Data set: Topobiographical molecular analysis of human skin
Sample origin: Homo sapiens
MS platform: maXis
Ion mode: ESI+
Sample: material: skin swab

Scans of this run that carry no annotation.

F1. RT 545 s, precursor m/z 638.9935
635.9911/999
635.4880/550
636.4921/382
636.9892/290
173.1528/275
115.1111/214
627.4750/171
233.1768/159
627.9720/134
626.9719/128
629.9524/116
629.4568/107
175.1350/101
637.0561/89
325.1891/86
214.1606/82
231.2202/76
357.7714/76
487.3232/76
628.4688/76
637.1498/76
328.2584/73
489.0836/73
603.4498/73
151.1242/70
204.1667/70
337.1050/70
365.1338/70
469.3450/70
501.8879/70
534.3856/70

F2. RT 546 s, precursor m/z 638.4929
635.9895/999
635.4870/804
636.4898/562
636.9860/258
629.4548/237
626.9708/215
627.4780/177
627.9763/156
173.1541/146
115.1117/80
629.9601/74
270.2211/71
289.2350/71
630.4706/68
116.1171/61
627.0485/61
628.4767/53
327.7585/52
357.2848/52
291.2077/46
231.1970/45
601.4364/43
269.7191/42
446.8046/42
292.2284/40
311.2236/39

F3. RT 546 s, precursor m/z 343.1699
163.0755/999
105.0337/340
164.0766/134
107.9704/66
249.0860/63
106.0378/55
225.1412/53
341.2621/53
341.3006/53
150.0945/48
261.1126/48

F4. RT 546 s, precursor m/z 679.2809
365.1346/999
337.1049/467
366.1374/226
338.1064/206
663.4553/68
383.1408/51
339.1055/34
367.1450/31
388.2881/25
302.7912/24
439.1947/24
341.2822/23
366.0858/23
327.7616/22

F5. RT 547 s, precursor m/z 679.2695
365.1369/999
337.1055/475
366.1384/231
338.1072/160
339.1087/58
367.1452/39
149.1412/23
663.4387/23
265.0240/21
383.1311/21
538.4295/21
338.1856/21

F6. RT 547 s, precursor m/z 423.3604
337.1044/999
338.1086/738
412.2498/500
421.2434/456
155.1423/434
358.0162/412
409.3602/412
365.1394/369

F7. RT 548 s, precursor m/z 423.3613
337.1047/999
377.3349/470
338.1100/397
121.1012/367
125.1008/367
177.1223/367
185.1501/367
185.8895/367
221.2324/367
225.9807/352
339.1299/352
118.0680/338
239.1486/338
365.1371/338
354.2828/323
167.1064/308
285.2797/294
405.3954/294
133.0838/279
195.1199/279
222.8353/279
277.9248/279
388.2613/279
421.2287/279
421.3511/279
171.1407/220

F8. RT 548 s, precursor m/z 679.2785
365.1364/999
337.1052/504
366.1403/305
338.1092/109
367.1425/63
663.4527/50
495.2722/48
339.1059/30
664.4666/28
368.1531/27
677.4779/27
439.0052/26
356.7873/26
439.2086/26
173.1542/25
258.8617/25
530.3172/25
340.1208/24
335.2161/23
227.1749/22
340.1560/22
335.1395/21

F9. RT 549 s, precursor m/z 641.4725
637.9662/999
638.4672/829
638.9686/545
639.4666/223
115.1096/157
629.9471/141
629.4552/133
243.1793/130
330.7422/130
365.1391/109
289.2437/93
147.1157/77
133.0907/74
215.1556/74
297.1988/74
638.5788/72
221.1969/69
272.1967/69
399.0588/69
298.7296/66
301.2118/66
311.2182/66
630.9492/64
239.1947/61
267.1631/61
554.3623/61
638.7346/61

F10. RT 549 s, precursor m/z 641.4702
638.4656/999
637.9627/535
639.4661/340
638.9717/336
365.1344/148
639.9660/83
503.3686/77
629.9573/73
214.1521/71
629.4576/66
384.8834/62
487.3402/60
621.4227/60
361.0627/58
118.0961/56
273.1850/56
599.7734/56
272.1967/53
487.3051/53
245.0981/51
236.9336/49
243.1812/49
274.8966/49
630.4650/49
341.2349/47
517.4830/47
637.4586/47

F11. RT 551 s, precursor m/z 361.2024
163.0749/999
105.0339/371
164.0771/100
106.0380/48

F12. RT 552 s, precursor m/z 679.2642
365.1360/999
337.1050/616
366.1385/257
338.1066/92
367.1447/40
679.2620/34
339.1091/26
117.0891/25
663.4425/23
243.0993/21

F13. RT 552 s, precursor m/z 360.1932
163.0758/999
105.0332/208
164.0785/107
106.0369/26
165.0791/23
107.9674/21

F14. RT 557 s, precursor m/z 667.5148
665.0095/999
664.5077/811
665.5154/364
656.0059/213
656.4996/192
173.1524/183
666.0139/162
299.2457/108
233.1732/103
657.9984/96
115.1125/91
365.1336/91
174.1550/89
656.5812/87
505.3556/84
117.0891/73
231.1940/73
118.0935/68
658.4675/66
255.1543/63
298.7292/63
647.0072/63
408.2827/59
663.4774/56
192.1714/54
243.1718/54
328.2552/54
359.2626/54
352.1152/52
658.9702/52

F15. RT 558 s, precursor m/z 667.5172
664.5078/999
665.0101/707
665.5114/358
666.0144/185
173.1530/112
655.9983/99
657.0005/90
115.1120/77
656.4962/75
231.1932/70
657.4902/47
272.1954/46
117.0906/41
371.2437/40
369.2548/38
659.0121/38
659.4743/38
232.2022/37
175.1341/36
543.3800/34
601.4149/34
269.7183/33
657.8297/33
662.7449/33
658.9758/32
337.0979/31
261.2148/30
561.8021/30

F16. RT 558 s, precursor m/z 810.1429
365.1336/999
499.3386/808
117.0917/306
115.1140/256
173.1541/224
366.1378/186
675.7485/169
715.5333/164
337.1057/153
279.0958/142
806.6168/136
231.2052/131
325.2108/131
337.1514/131
132.9987/126
141.1102/126
366.0364/126
412.3586/126
789.4122/126
806.2724/126
808.5621/126
260.9289/120
445.3078/120
794.5435/120
175.1311/115
228.1226/115
261.7067/115
270.2186/115
291.2198/115
369.7817/115
387.3054/115
602.4540/115
157.1224/109
367.1710/109

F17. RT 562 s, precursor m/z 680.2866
365.1345/999
337.1049/564
366.1370/319
338.1103/130
339.1064/41
677.4485/28
367.1382/26
369.1358/24
368.1470/22
255.2292/21
677.9315/21
366.3979/20
462.3585/20

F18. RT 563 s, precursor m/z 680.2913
365.1351/999
337.1029/601
366.1375/220
338.1075/107
367.1404/46
677.4531/40
173.1541/34
339.1070/33
337.1544/30
678.6159/29
175.1314/24
117.0955/22
299.9435/22
227.2075/21
366.2584/21

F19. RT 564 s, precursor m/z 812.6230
810.1155/999
365.1367/788
809.6128/557
810.6204/298
366.1381/245
811.1143/230
173.1534/168
115.1108/144
231.1912/106
596.4758/79
232.1859/70
801.6097/70
251.1868/65
177.0851/62
243.1717/62
137.0908/60
678.4908/60
775.5629/60
206.1233/58
233.1838/58
289.2335/58
367.1505/58
385.7965/58
214.1591/55
298.7396/55
311.2504/55
509.4626/55
175.1286/53
532.0259/53
613.0421/53
808.7559/53
808.9736/53
810.2410/53

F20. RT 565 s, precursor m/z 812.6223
810.1141/999
365.1360/861
809.6136/625
810.6220/448
115.1117/282
366.1390/265
811.1193/173
233.1754/166
666.7848/113
117.0928/106
352.0330/95
709.5411/88
809.8052/88
311.2118/85
541.4001/85
367.1432/81
801.5989/81
115.0775/78
247.0693/78
330.2358/78
340.1006/78
382.8768/78
497.3460/78
655.5027/78
774.6661/78
129.9891/74
231.2015/74
802.0831/74
174.1548/71
259.9182/71
260.9322/71
294.9336/71

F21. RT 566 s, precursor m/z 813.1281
810.1124/999
809.6144/822
810.6214/784
173.1564/230
811.1248/220
811.6221/182
115.1144/177
366.1241/167
372.2598/143
365.1330/129
214.1533/124
327.7833/120
177.1089/115
797.8203/115
116.1186/110
118.0960/110
804.0761/110
806.1597/110
809.7543/110
213.1390/100
233.1717/100
337.1057/100
471.8601/100
207.1380/96
429.2772/96
215.1875/91
231.1961/91
251.1805/91
283.2529/91
536.8203/91
537.4885/91
616.4191/91
467.3394/86
717.5263/81

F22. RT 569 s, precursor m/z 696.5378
693.5270/999
694.0337/939
694.5359/500
173.1546/258
695.0226/163
117.0923/151
243.9417/143
115.1149/131
353.0818/127
233.1756/115
299.2524/115
377.2104/115
381.1089/115
525.4203/115
186.1391/111
231.0152/107
324.8995/107
292.2188/103
479.4237/103
647.3015/103
116.0995/99
175.1268/99
234.1803/99
328.2592/99
270.2191/95
333.9977/95
485.3411/95
611.3605/95
641.9804/95
670.3694/95
693.9019/95
369.2626/91
241.1979/87
348.7842/87
356.7875/87
693.2234/87

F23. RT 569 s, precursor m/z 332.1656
149.0598/999
105.0338/350
150.0642/121
151.0724/62
199.1328/62
148.8938/57
295.2073/57
315.1534/57
106.0352/54
295.1790/52
210.1166/49
162.9100/47
294.8112/47

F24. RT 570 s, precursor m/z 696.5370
693.5319/999
694.0309/876
694.5323/384
173.1531/137
685.5188/116
381.1092/108
686.0176/83
685.0231/71
298.7353/67
174.1568/66
231.1953/61
243.1754/59
327.7624/55
382.1163/55
241.2001/54
299.2353/54
693.0189/52
688.0062/50
117.0900/46
366.1379/46
371.2395/46
353.0789/42
686.5239/42
693.4141/41
337.1046/40
691.5024/40
291.2188/38
693.9249/37
115.1109/36
359.2595/36
414.8222/36

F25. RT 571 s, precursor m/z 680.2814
365.1355/999
337.1040/483
366.1382/216
338.1064/114
367.1437/37
663.4543/26

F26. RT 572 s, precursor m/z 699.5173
696.0100/999
696.5095/882
697.0096/701
697.5230/273
697.9188/130
369.2584/95
337.0990/92
696.8679/89
695.5229/87
271.1610/79
694.9514/79
243.1657/76
427.2998/76
282.3209/70
399.8058/70
231.1870/68
369.1743/68
698.0140/68
214.1607/65
368.7848/65
485.3362/65
116.1122/62
343.1592/62
547.3991/62
91.0545/60
117.0870/60
385.1799/60
507.4140/60
648.7485/60
687.6063/60

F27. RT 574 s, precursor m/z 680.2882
365.1360/999
337.1047/609
366.1387/311
338.1091/108
367.1436/102
368.1451/34
663.4573/22
339.0165/20

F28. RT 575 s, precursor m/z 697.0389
694.0320/999
694.5292/754
693.5315/628
173.1522/198
695.0346/149
233.1747/108
695.5291/99
685.5105/81
687.4921/73
685.0218/70
115.1115/69
117.0911/64
118.0918/61
116.1130/60
231.1976/57
686.0168/57
353.0776/56
301.2105/48
687.0370/48
234.1748/47
311.2190/45
272.1939/44
365.1340/44
269.7225/41
688.0015/40
337.1044/38
381.1080/38
694.8884/38
689.4584/36
174.1578/35
292.2083/33
445.2924/32
630.2299/32
214.1598/31

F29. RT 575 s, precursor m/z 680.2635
365.1359/999
337.1044/451
366.1385/264
338.1068/136
367.1404/49

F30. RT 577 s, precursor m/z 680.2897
365.1368/999
337.1045/726
366.1379/301
338.1081/113
367.1425/57
381.1052/28
339.1097/26
299.7237/25
347.2817/22
224.1700/21

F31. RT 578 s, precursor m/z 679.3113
365.1375/999
337.1046/562
366.1404/205
338.1094/180
339.1099/48
367.1413/30
270.7096/26
671.0079/26
383.1342/24
316.0824/23
107.0840/23
137.1097/23
327.0786/23
365.2566/23
309.2581/22
215.0858/20
337.2397/20
596.2778/20
676.4623/20

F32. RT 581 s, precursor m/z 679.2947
365.1355/999
337.1042/353
366.1372/243
338.1071/101
339.1063/32
367.1430/32

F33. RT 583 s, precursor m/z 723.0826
381.1121/999
173.1506/505
714.5425/505
721.3201/447
233.1690/435
601.4160/400
365.1303/388
115.1138/364
366.1512/353
242.9489/306
572.3383/294
159.1304/282
299.2386/282
532.8755/282
289.2386/270
443.8557/270
672.4611/270
716.5193/270
719.5665/270
117.0939/259
221.2325/259
240.2107/259
395.3221/259
629.4270/259
720.4255/259
107.9686/247
141.0916/247
175.1314/247
292.2289/247
308.2483/247
361.2973/247
382.1150/247
551.8280/247
721.4778/247

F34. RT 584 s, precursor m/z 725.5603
722.5544/999
723.5507/736
723.0574/723
173.1526/394
381.1091/329
714.0416/280
714.5551/267
722.3336/215
231.1952/175
382.1147/175
427.2988/167
724.0515/162
487.3275/158
708.4891/140
722.8777/136
723.3406/123
177.0881/118
298.7299/114
216.9138/110
240.7536/110
543.3855/110
343.1775/105
383.9250/105
399.8501/105
637.9566/105
716.5027/105
717.0176/105
175.1302/101
269.7194/101
414.8303/101
465.3445/101
471.8481/101

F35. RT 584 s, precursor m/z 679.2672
365.1357/999
337.1039/625
366.1385/225
338.1071/96
367.1390/41
339.1340/31
301.1818/26
303.8898/23
677.4661/23
251.1149/23
243.1072/20
249.2122/20
344.1432/20
365.7141/20
663.4731/20

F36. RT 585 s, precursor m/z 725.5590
722.5530/999
723.0524/935
723.5528/528
724.0567/389
381.1112/278
173.1535/214
714.5432/201
382.1143/142
115.1134/129
337.1031/129
714.0514/108
175.1317/103
241.1980/103
291.2088/93
722.0547/93
289.2388/88
298.7383/75
360.2740/75
203.1627/72
166.1261/67
371.2561/67
200.7721/64
201.1583/64
416.1353/64
685.4504/64
181.9796/62
328.7387/62
715.5244/62
117.0921/59
269.7096/59
411.3185/59
650.4218/59

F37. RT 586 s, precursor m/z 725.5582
723.0499/999
722.5520/787
723.5530/440
724.0549/200
381.1073/128
173.1543/122
714.5513/115
714.0323/96
337.1062/76
115.1112/69
382.1209/67
233.1766/63
723.1213/61
117.0918/57
311.2195/55
429.2732/55
116.1124/54
231.1970/51
175.1353/48
327.7589/43
556.2090/43
387.2927/42
591.2489/42
291.2111/40
717.5310/40
174.1554/37

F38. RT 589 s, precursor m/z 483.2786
141.1140/999
112.0852/130
107.9664/113
142.1196/113
243.9413/104
480.3990/71
125.9786/68
272.9221/66
239.1485/61
284.1782/57
261.1058/54
317.0161/54
436.3969/54
265.9573/52
400.0285/52
453.2927/52
213.9411/50
259.0984/50
355.2902/50
473.2955/50
481.2885/50
226.9479/47
260.9356/47
418.2629/47
259.9088/45
435.3865/45
481.3904/45
98.0718/40
465.3788/40
158.9633/35

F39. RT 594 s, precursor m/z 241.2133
215.9641/999
185.0770/853
233.8402/853
208.0548/735
140.1459/705
105.0350/676
106.0391/676
188.9216/676
223.2241/676
225.9148/647
117.0891/617
163.0775/617
214.8435/617
218.9461/617
239.0865/617
122.8756/559
158.8846/559
202.0190/559
216.9498/559
224.9893/559
225.1444/559
228.9434/559

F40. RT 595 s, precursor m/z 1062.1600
141.1139/999
142.1170/125
112.0861/108
141.1480/57
976.4664/57
98.0721/55
445.1755/55
320.1710/51
696.0888/51
225.0846/49
633.3932/47
797.5675/47
892.2892/47
114.1005/45
416.0614/45
575.0186/45
814.9738/45
132.0009/43
259.9342/43
807.2327/43
171.0308/41
194.0696/41
397.1422/41
496.4463/41
498.0602/41
561.6749/41
845.8046/41
988.3450/41
163.0722/39
854.4893/39
107.9668/37
